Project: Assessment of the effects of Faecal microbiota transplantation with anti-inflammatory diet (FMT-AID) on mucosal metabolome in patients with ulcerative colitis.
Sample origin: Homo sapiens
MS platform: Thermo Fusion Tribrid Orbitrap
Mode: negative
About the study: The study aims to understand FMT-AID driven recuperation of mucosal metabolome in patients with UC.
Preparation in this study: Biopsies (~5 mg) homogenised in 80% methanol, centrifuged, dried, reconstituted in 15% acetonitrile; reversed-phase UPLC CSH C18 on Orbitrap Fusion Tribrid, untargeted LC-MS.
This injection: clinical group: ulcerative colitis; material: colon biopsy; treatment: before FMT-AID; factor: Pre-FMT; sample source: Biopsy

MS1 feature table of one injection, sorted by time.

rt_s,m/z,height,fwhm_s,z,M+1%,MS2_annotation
241,596.1727,3.3e5,7,1,22,
241,328.0909,2.7e5,9,1,12,C11H14N5O7-
243,350.0728,3.9e5,7,1,11,
244,131.0350,1.9e6,9,1,5,
246,320.0630,4.0e6,30,1,13,C11H14NO10-
246,302.0524,1.6e6,28,1,9,C11H12NO9-
248,116.9285,2.7e6,14,-,-,
248,342.0451,6.5e5,16,1,10,C11H13NNaO10-
248,207.0778,3.9e5,7,1,9,Kynurenine; C10H12N2O3 [M-H]-
248,627.0876,3.8e5,10,1,18,
248,190.0511,3.1e5,7,1,8,C10H8NO3-
248,160.9355,3.1e5,16,-,-,
249,115.9208,1.1e6,26,-,-,
251,429.1273,1.4e6,7,1,16,
253,116.9283,2.7e6,9,-,-,
253,91.0035,1.8e6,19,-,-,
253,89.0242,1.5e6,19,-,-,
253,235.9264,1.1e6,17,-,-,
253,174.9561,5.5e5,16,1,3,
253,207.9314,5.0e5,17,-,-,
253,369.0225,4.3e5,14,1,10,
253,346.0565,4.0e5,12,1,9,3'-AMP; C10H14N5O7P [M-H]-
253,190.9284,2.6e5,21,-,-,
258,365.1352,5.2e5,9,1,17,
262,548.1034,2.9e5,7,1,20,
265,164.0713,2.0e6,9,1,9,C9H11NO2 [M-H]-
265,232.0588,6.6e5,9,1,10,
265,277.0861,2.6e5,9,-,-,gamma-Glutamylmethionine; C10H18N2O5S [M-H]-
267,89.0241,9.3e5,9,-,-,
269,116.9282,1.1e6,12,-,-,
270,91.0034,1.4e6,12,-,-,
270,548.1035,2.8e5,7,1,18,
274,283.0682,5.8e5,7,1,10,
275,587.1256,4.9e5,7,1,17,
275,571.1307,4.3e5,5,-,-,
281,91.0034,1.6e6,9,-,-,
281,89.0241,1.1e6,16,-,-,
289,158.0819,2.7e5,9,1,7,
291,89.0241,1.2e6,16,-,-,
301,91.0034,1.8e6,36,-,-,
303,218.1032,1.7e6,7,1,10,
303,116.9283,1.6e6,9,-,-,
307,89.0242,1.1e6,16,-,-,
312,213.0532,5.0e5,87,1,6,C6H14O6P-
314,116.9283,1.9e6,7,-,-,
314,415.2314,5.2e5,9,1,18,C17H31N6O6-
315,115.9205,1.2e6,50,-,-,
315,572.1153,5.5e5,31,1,20,C19H23N7O12P-
319,91.0035,1.9e6,17,-,-,
319,112.9855,1.1e6,14,-,-,
321,116.9283,2.0e6,10,-,-,
326,117.0553,2.5e6,9,1,6,
326,185.0431,2.9e5,9,-,-,
329,91.0035,1.8e6,10,-,-,
329,145.0505,8.1e5,7,1,7,
329,203.0826,6.6e5,9,1,12,C11H11N2O2-
329,271.0702,5.5e5,9,1,11,C12H12N2NaO4-
331,115.9206,1.3e6,17,-,-,
331,382.1009,4.0e5,14,1,14,S-N6-succinyladenosine; C14H17N5O8 [M-H]-
336,186.0560,1.0e6,7,1,11,C11H8NO2-
336,235.9261,7.0e5,28,-,-,
336,142.0661,4.6e5,7,1,10,
336,245.1297,4.5e5,7,1,13,
340,651.0982,3.4e5,75,1,19,
340,240.9942,3.0e5,7,-,-,
343,91.0035,1.8e6,14,-,-,
343,181.0505,3.6e5,9,1,9,C9H9O4-
347,115.9206,1.6e6,28,-,-,
350,190.0542,4.3e6,10,1,8,
350,91.0035,1.6e6,9,-,-,
350,258.0420,4.0e5,10,1,7,
352,112.9856,1.2e6,12,-,-,C2F3O2-
360,515.2843,3.7e5,10,1,24,C22H39N6O8-
360,298.0700,2.8e5,99,1,10,C9H17NO8P-
366,112.9855,1.6e6,23,-,-,C2F3O2-
367,259.1304,8.3e5,7,1,11,C11H19N2O5-
367,93.0345,3.7e5,9,-,-,
369,137.0244,4.8e6,9,1,9,
374,207.9312,3.2e5,170,-,-,
378,112.9855,1.8e6,17,-,-,C2F3O2-
383,235.9262,8.6e5,47,1,4,
385,91.0035,2.7e6,17,1,2,
385,116.9283,2.7e6,169,-,-,
385,144.9234,3.2e5,187,-,-,
386,112.9856,1.8e6,33,-,-,C2F3O2-
390,293.1146,3.5e5,9,1,12,
393,91.0036,2.6e6,19,-,-,
393,174.9561,9.0e5,231,-,-,
395,221.9470,6.2e5,198,1,4,
397,239.9032,2.6e5,191,-,-,
399,146.9658,4.4e5,116,-,-,
402,121.0295,4.5e5,17,1,6,
402,758.8712,4.0e5,10,2,71,
406,650.7931,7.9e5,9,2,65,
416,112.9856,1.6e6,17,-,-,C2F3O2-
419,91.0036,1.9e6,24,-,-,
430,112.9857,1.5e6,21,-,-,C2F3O2-
430,615.3489,3.0e5,9,1,26,C26H47N8O9-
433,115.9208,1.8e6,9,-,-,
433,91.0037,1.8e6,9,-,-,
